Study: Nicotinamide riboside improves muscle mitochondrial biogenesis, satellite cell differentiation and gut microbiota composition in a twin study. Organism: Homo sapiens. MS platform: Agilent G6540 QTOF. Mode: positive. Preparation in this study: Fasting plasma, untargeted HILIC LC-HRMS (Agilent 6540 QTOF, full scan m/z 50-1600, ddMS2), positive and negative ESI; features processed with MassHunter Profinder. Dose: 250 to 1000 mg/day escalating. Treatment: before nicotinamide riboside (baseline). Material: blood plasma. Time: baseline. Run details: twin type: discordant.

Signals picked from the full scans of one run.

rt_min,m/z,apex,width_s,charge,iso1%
6.61,150.112,6.6e2,7,-,-
6.61,365.106,5.0e2,4,-,-
6.61,303.026,4.5e2,3,-,-
6.61,141.958,4.3e2,6,-,-
6.62,212.146,7.3e2,17,-,-
6.62,123.055,4.9e2,9,-,-
6.62,147.055,4.5e2,7,-,-
6.62,1090.947,4.0e2,6,-,-
6.63,735.983,9.5e2,12,-,-
6.63,199.072,5.9e2,2,-,-
6.63,746.954,5.4e2,3,-,-
6.63,235.093,3.9e2,9,-,-
6.64,367.992,2.1e3,20,-,-
6.64,736.990,8.0e2,11,-,-
6.64,378.323,5.2e2,11,-,-
6.64,513.421,4.0e2,10,-,-
6.65,394.164,1.1e3,26,-,-
6.65,184.144,8.8e2,5,-,-
6.65,227.174,8.0e2,20,-,-
6.65,193.142,7.5e2,6,-,-
6.65,389.975,5.9e2,15,-,-
6.65,716.014,5.1e2,6,-,-
6.65,114.091,5.1e2,10,-,-
6.66,1070.988,6.8e2,11,-,-
6.66,139.050,5.9e2,12,-,-
6.66,225.132,5.2e2,16,-,-
6.66,658.514,4.6e2,5,-,-
6.67,1072.989,4.3e2,10,1,80
6.67,809.929,4.1e2,14,-,-
6.67,239.146,3.9e2,7,-,-
6.68,157.169,5.8e2,4,-,-
6.68,212.142,5.5e2,9,-,-
6.68,317.057,5.3e2,13,-,-
6.69,316.321,4.8e2,9,-,-
6.69,742.006,4.1e2,2,-,-
6.70,408.368,1.1e3,44,-,-
6.70,162.112,8.4e2,6,-,-
6.70,726.980,7.8e2,9,-,-
6.71,746.961,1.0e3,13,1,68
6.71,421.998,8.1e2,20,-,-
6.71,145.985,6.1e2,4,-,-
6.71,745.956,5.2e2,16,-,-
6.71,768.940,4.8e2,12,-,-
6.71,469.389,4.2e2,6,-,-
6.72,244.191,8.7e2,23,-,-
6.72,424.976,6.7e2,16,-,-
6.72,312.326,4.9e2,7,-,-
6.73,741.000,6.0e2,12,-,-
6.73,538.538,4.1e2,19,-,-
6.74,199.129,5.7e2,15,-,-
6.74,237.233,5.1e2,31,-,-
6.74,1071.990,4.8e2,15,-,-
6.74,595.043,4.5e2,5,-,-
6.74,615.484,4.5e2,4,-,-
6.75,419.998,1.9e3,15,-,-
6.75,420.955,4.5e2,10,-,-
6.76,725.980,8.2e2,12,-,-
6.76,428.336,6.8e2,34,-,-
6.76,748.962,5.8e2,13,1,60
6.76,425.365,5.6e2,9,-,-
6.76,272.233,5.1e2,18,-,-
6.77,658.510,6.7e2,4,-,-
6.77,111.055,5.3e2,6,-,-
6.78,398.977,9.2e2,16,-,-
6.78,395.996,6.0e2,8,-,-
6.78,644.492,5.0e2,18,-,-
6.78,152.071,4.2e2,5,-,-
6.79,284.295,1.8e3,49,-,-
6.79,724.981,1.3e3,13,-,-
6.79,420.999,8.6e2,10,-,-
6.79,229.198,4.5e2,17,-,-
6.79,378.970,4.1e2,7,-,-
6.79,116.070,4.0e2,17,-,-
6.80,185.056,9.8e2,3,-,-
6.80,708.505,5.1e2,20,-,-
6.81,333.300,4.9e2,8,-,-
6.81,243.131,4.5e2,4,-,-
6.82,537.535,1.0e3,16,-,-
6.82,614.484,8.2e2,16,-,-
6.82,540.449,6.4e2,7,-,-
6.82,239.149,6.1e2,24,-,-
6.82,429.340,4.3e2,8,-,-
6.83,125.107,1.8e3,78,-,-
6.83,322.285,5.8e2,12,-,-
6.83,476.948,5.6e2,16,-,-
6.83,384.403,4.7e2,12,-,-
6.83,358.094,4.0e2,9,-,-
6.84,423.998,6.5e2,19,-,-
6.84,675.675,4.4e2,23,-,-
6.85,219.097,9.3e2,2,-,-
6.85,205.082,8.9e2,8,-,-
6.85,571.462,4.5e2,26,-,-
6.85,198.160,4.2e2,12,-,-
6.86,497.423,4.1e2,5,-,-
6.87,257.224,6.0e2,5,-,-
6.88,179.129,7.4e2,4,-,-
6.88,377.330,5.5e2,10,-,-
6.88,395.999,4.9e2,10,-,-
6.88,409.371,4.7e2,15,-,-
6.89,483.408,7.5e2,13,-,-
6.89,420.998,6.4e2,4,-,-
6.89,266.222,6.2e2,8,-,-
6.90,468.967,8.5e2,8,1,47
6.90,664.457,7.9e2,16,-,-
6.90,213.196,4.8e2,26,-,-
6.90,112.040,4.2e2,11,-,-
6.90,128.082,4.0e2,5,-,-
6.91,485.993,7.0e2,5,-,-
6.91,378.321,4.7e2,9,-,-
6.91,487.993,4.2e2,6,-,-
6.91,273.252,4.0e2,9,-,-
6.91,150.113,3.9e2,9,-,-
6.92,174.124,5.5e2,7,-,-
6.92,243.288,4.6e2,12,-,-
6.92,490.945,4.1e2,7,-,-
6.94,134.045,7.0e2,2,-,-
6.94,317.056,4.1e2,4,-,-
6.94,391.342,4.1e2,9,-,-
6.94,133.101,3.9e2,4,-,-
6.96,534.041,1.2e3,6,1,46
6.96,208.134,5.4e2,10,-,-
6.96,523.060,3.9e2,6,-,-
6.97,336.318,6.0e2,7,-,-
6.97,162.112,5.8e2,5,-,-
6.97,538.047,4.6e2,4,-,-
6.97,195.148,4.2e2,3,-,-
6.98,502.086,1.5e3,5,-,-
6.98,237.234,7.3e2,9,-,-
6.98,689.111,6.9e2,3,1,64
6.98,711.085,4.9e2,3,-,-
6.98,157.169,4.4e2,12,-,-
6.98,628.498,4.3e2,4,-,-
6.99,130.087,8.2e2,2,-,-
6.99,524.067,7.4e2,6,-,-
6.99,111.055,6.3e2,10,-,-
6.99,365.066,6.2e2,4,-,-
6.99,152.117,5.2e2,24,-,-
6.99,217.997,4.5e2,4,-,-
6.99,656.150,4.0e2,4,-,-
7.00,200.040,1.1e3,5,-,-
7.00,168.122,6.7e2,6,-,-
7.00,256.001,5.9e2,4,-,-
7.00,497.426,4.5e2,5,-,-
7.00,377.326,4.2e2,5,-,-
7.01,259.026,5.1e2,4,-,-
7.01,272.233,4.7e2,11,-,-
7.01,424.003,3.9e2,6,-,-
7.03,556.020,5.7e2,5,-,-
7.03,199.129,4.3e2,7,-,-
7.03,513.419,4.0e2,28,-,-
7.04,227.154,4.3e2,5,-,-
7.05,368.998,8.0e2,17,-,-
7.05,225.131,6.1e2,6,-,-
7.05,536.043,4.8e2,7,-,-
7.06,143.118,7.6e2,7,-,-
7.06,227.173,7.1e2,23,-,-
7.06,325.202,4.3e2,5,-,-
7.06,171.149,4.1e2,9,-,-
7.07,384.398,4.2e2,6,-,-
7.07,358.366,4.1e2,7,-,-
7.08,469.392,4.4e2,19,-,-
7.08,150.111,4.3e2,5,-,-
7.10,316.322,6.0e2,21,-,-
7.10,203.064,5.4e2,18,-,-
7.10,195.185,5.3e2,7,-,-
7.10,162.126,4.5e2,7,-,-
7.11,452.393,1.3e3,16,-,-
7.11,437.344,4.8e2,21,-,-
7.11,114.055,4.8e2,13,-,-
7.11,266.223,4.6e2,23,-,-
7.11,675.675,4.2e2,2,-,-
7.13,428.336,5.4e2,14,-,-
7.13,322.284,4.5e2,15,-,-
7.14,628.498,4.2e2,5,-,-
7.15,349.230,2.2e3,2,-,-
7.15,116.071,1.2e3,3,-,-
7.15,130.098,1.1e3,3,-,-
7.15,158.091,8.5e2,3,-,-
7.16,243.288,4.5e2,17,-,-
7.17,226.160,8.5e2,9,-,-
7.17,521.124,5.9e2,4,-,-
7.17,311.315,5.5e2,6,-,-
7.18,184.986,7.9e2,9,-,-
7.18,565.565,5.9e2,22,-,-
7.18,325.203,5.5e2,17,-,-
7.19,229.197,4.9e2,10,-,-
7.20,395.356,5.1e2,27,-,-
7.20,147.076,4.5e2,19,-,-
7.21,205.083,7.7e2,4,-,-
7.21,226.180,5.4e2,5,-,-
7.21,675.676,4.3e2,9,-,-
7.22,182.985,9.7e2,10,-,-
7.23,122.054,8.5e2,7,-,-
7.23,425.364,6.0e2,5,-,-
7.23,312.362,5.3e2,31,-,-
7.23,199.132,5.0e2,8,-,-
7.23,223.990,4.9e2,4,-,-
7.23,538.538,4.0e2,6,-,-
7.25,708.507,7.5e2,9,-,-
7.25,227.176,7.0e2,12,-,-
7.25,556.446,5.2e2,9,-,-
7.25,367.991,4.7e2,6,-,-
7.26,628.496,5.1e2,12,-,-
7.27,272.235,5.0e2,13,-,-
7.27,413.269,4.8e2,7,-,-
7.28,226.183,7.7e2,5,-,-
7.28,600.469,5.4e2,20,-,-
7.28,311.313,4.1e2,10,-,-
7.29,493.121,1.1e3,4,-,-
7.29,515.103,8.9e2,2,-,-
7.29,169.095,7.1e2,4,-,-
7.29,241.130,4.2e2,2,-,-
7.30,84.081,1.6e3,2,-,-
7.30,347.138,1.4e3,2,-,-
7.30,129.102,1.3e3,4,-,-
7.30,492.115,7.5e2,4,-,-
7.30,514.097,4.4e2,4,-,-
7.31,123.084,1.2e3,22,-,-
7.32,104.071,1.4e3,6,-,-
7.34,242.221,4.8e2,24,-,-
7.34,425.364,4.4e2,9,-,-
7.34,289.292,4.3e2,15,-,-
7.35,70.065,2.0e3,3,-,-
7.35,255.155,7.8e2,5,-,-
7.35,171.150,4.7e2,7,-,-
7.35,237.233,4.3e2,17,-,-
7.35,333.300,4.2e2,18,-,-
7.36,424.363,8.5e2,11,-,-
7.36,167.013,8.1e2,15,-,-
7.37,142.097,7.5e2,7,-,-
7.37,239.150,5.9e2,6,-,-
7.37,372.346,3.9e2,5,-,-
7.38,527.158,9.1e2,3,-,-
7.38,395.357,5.7e2,19,-,-
7.38,378.324,4.6e2,10,-,-
7.39,229.199,5.8e2,33,-,-
7.39,385.351,4.0e2,8,-,-
7.41,243.206,4.4e2,9,-,-
7.42,199.129,7.5e2,16,-,-
7.42,384.403,6.6e2,19,-,-
7.42,141.959,5.8e2,5,-,-
7.43,119.090,1.1e3,13,-,-
7.43,312.324,5.0e2,4,-,-
7.43,513.418,3.9e2,16,-,-
7.44,227.172,7.9e2,5,-,-
7.44,243.287,7.0e2,9,-,-
7.44,157.170,5.3e2,24,-,-
7.44,469.392,4.5e2,12,-,-
7.44,172.956,4.2e2,10,-,-
7.46,527.159,1.1e3,5,-,-
7.46,408.368,8.8e2,60,-,-
7.46,369.000,7.4e2,12,-,-
7.46,112.039,5.8e2,9,-,-
7.47,244.191,1.1e3,9,-,-
7.47,675.674,5.2e2,11,-,-
7.47,184.985,4.4e2,12,-,-
7.47,147.054,4.0e2,4,-,-
7.48,272.229,5.0e2,6,-,-
7.48,377.322,4.7e2,5,-,-
7.49,272.233,5.0e2,8,-,-
7.49,312.363,4.7e2,19,-,-
7.50,225.133,5.6e2,4,-,-
7.50,103.050,5.2e2,6,-,-
7.50,165.111,5.1e2,24,-,-
7.50,223.990,4.8e2,9,-,-
7.51,226.156,6.0e2,6,-,-
7.51,584.474,4.6e2,20,-,-
7.51,239.080,4.6e2,4,-,-
7.52,141.958,4.2e2,6,-,-
7.53,394.165,8.6e2,26,1,43
7.53,707.490,4.2e2,18,-,-
7.54,359.007,1.1e3,2,-,-
7.54,336.322,9.0e2,37,-,-
7.54,708.512,5.1e2,10,-,-
7.54,316.320,4.2e2,4,-,-
7.55,357.008,1.8e3,3,-,-
7.55,376.992,8.4e2,2,-,-
7.56,145.075,6.9e2,9,-,-
7.56,124.039,4.1e2,7,-,-
7.58,199.131,6.0e2,5,-,-
7.58,453.400,4.3e2,7,-,-
7.58,381.340,4.1e2,4,-,-
7.59,225.986,4.1e2,4,-,-
7.60,223.990,1.7e3,4,-,-
7.60,239.017,1.5e3,4,-,-
7.60,64.016,1.2e3,31,-,-
7.60,197.989,8.1e2,4,-,-
7.60,111.010,6.3e2,7,-,-
7.60,285.971,4.8e2,3,-,-
7.60,224.989,4.2e2,3,-,-
7.61,152.037,1.4e3,6,-,-
7.61,265.015,1.3e3,5,-,-
7.61,153.034,1.3e3,4,-,-
7.61,311.971,7.9e2,3,-,-
7.61,203.064,6.7e2,19,-,-
7.61,337.970,6.1e2,3,-,-
7.61,571.461,5.8e2,7,-,-
7.62,123.055,5.2e2,18,-,-
7.62,307.003,4.5e2,5,-,-
7.62,162.115,4.2e2,4,-,-
7.64,141.006,7.0e2,10,-,-
7.64,483.409,6.9e2,35,-,-
7.64,240.016,6.3e2,4,-,-
7.65,227.174,6.7e2,8,-,-
7.66,284.295,1.0e3,40,-,-
7.66,226.159,6.4e2,20,-,-
7.66,243.287,6.3e2,9,-,-
7.66,114.055,5.6e2,26,-,-
7.66,325.200,5.4e2,13,-,-
7.68,212.144,5.8e2,7,-,-
7.68,385.352,4.0e2,7,-,-
7.69,371.000,1.7e3,4,-,-
7.69,697.027,1.4e3,3,-,-
7.69,699.024,1.1e3,3,-,-
7.69,353.012,8.1e2,3,-,-
7.69,721.002,7.7e2,2,-,-
7.69,279.159,5.6e2,32,-,-
7.70,372.994,1.1e3,4,-,-
7.70,377.327,4.7e2,20,-,-
7.71,679.513,4.4e2,5,-,-
7.72,199.132,6.3e2,3,-,-
7.73,708.508,5.8e2,18,-,-
7.73,358.367,4.5e2,9,-,-
7.74,111.055,4.0e2,7,-,-
7.74,289.293,3.9e2,6,-,-
7.75,496.420,9.7e2,46,-,-
7.75,157.134,4.3e2,17,-,-
7.76,208.134,7.0e2,10,-,-
7.76,556.441,6.0e2,14,-,-
7.76,165.112,4.6e2,12,-,-
7.76,428.378,4.2e2,7,-,-
7.76,223.989,4.0e2,5,-,-
7.77,227.173,7.6e2,9,-,-
7.77,112.040,5.0e2,10,-,-
7.77,195.186,4.7e2,5,-,-
7.77,311.314,3.9e2,22,-,-
7.78,384.347,1.1e3,12,-,-
7.78,340.350,6.1e2,7,-,-
7.78,212.142,6.1e2,3,-,-
7.78,225.131,6.0e2,7,-,-
7.78,243.288,5.1e2,8,-,-
7.78,266.223,3.9e2,27,-,-
7.79,145.984,5.9e2,61,-,-
7.79,628.498,3.9e2,7,-,-
7.81,199.140,6.6e2,5,-,-
7.81,308.296,5.5e2,4,-,-
7.81,366.371,3.9e2,7,-,-
7.82,156.077,6.4e2,13,-,-
7.82,312.326,4.8e2,13,-,-
7.82,272.233,4.7e2,24,-,-
7.84,437.343,6.4e2,8,-,-
7.84,322.286,6.3e2,9,-,-
7.85,424.363,9.1e2,51,-,-
7.85,380.336,6.5e2,32,-,-
7.85,168.123,5.7e2,12,-,-
7.85,584.473,5.4e2,10,-,-
7.85,316.318,4.4e2,6,-,-
7.86,300.206,4.0e2,9,-,-
7.86,702.532,3.9e2,9,-,-
7.87,162.125,4.4e2,10,-,-
7.88,104.070,1.1e3,6,-,-
7.88,195.184,4.1e2,6,-,-
7.89,413.266,4.0e2,10,-,-
7.90,428.337,5.6e2,16,-,-
7.91,243.029,4.9e2,4,-,-
7.91,137.070,4.0e2,7,-,-
7.92,193.143,8.3e2,4,-,-
7.93,142.097,5.6e2,27,-,-
7.93,152.116,4.4e2,5,-,-
7.94,387.836,6.3e2,4,-,-
7.94,371.864,5.4e2,4,-,-
7.94,211.089,4.5e2,7,-,-
7.94,493.965,4.0e2,5,-,-
7.95,366.909,1.4e3,3,-,-
7.95,142.938,1.4e3,7,-,-
7.95,381.877,9.2e2,2,-,-
7.95,675.679,9.2e2,4,-,-
7.95,235.094,9.0e2,4,-,-
7.95,160.061,9.0e2,3,-,-
7.95,350.932,9.0e2,3,-,-
7.95,308.916,8.0e2,4,-,-
7.95,470.880,7.9e2,2,-,-
7.95,137.983,6.2e2,2,-,-
7.95,465.927,5.6e2,2,-,-
7.96,105.954,1.3e3,7,-,-
7.96,382.882,1.2e3,4,-,-
7.96,124.040,8.6e2,3,-,-
7.96,336.321,6.2e2,20,-,-
7.96,147.077,6.0e2,8,-,-
7.96,146.079,5.6e2,6,-,-
7.96,355.889,5.2e2,3,-,-
7.96,419.315,4.3e2,5,-,-
7.97,234.947,6.0e2,10,-,-
7.97,708.507,5.6e2,10,-,-
7.97,266.224,4.9e2,5,-,-
7.97,90.935,4.0e2,13,-,-
7.98,262.887,6.1e2,4,-,-
7.99,218.975,5.9e2,6,-,-
7.99,202.997,5.7e2,9,-,-
7.99,111.054,5.5e2,14,-,-
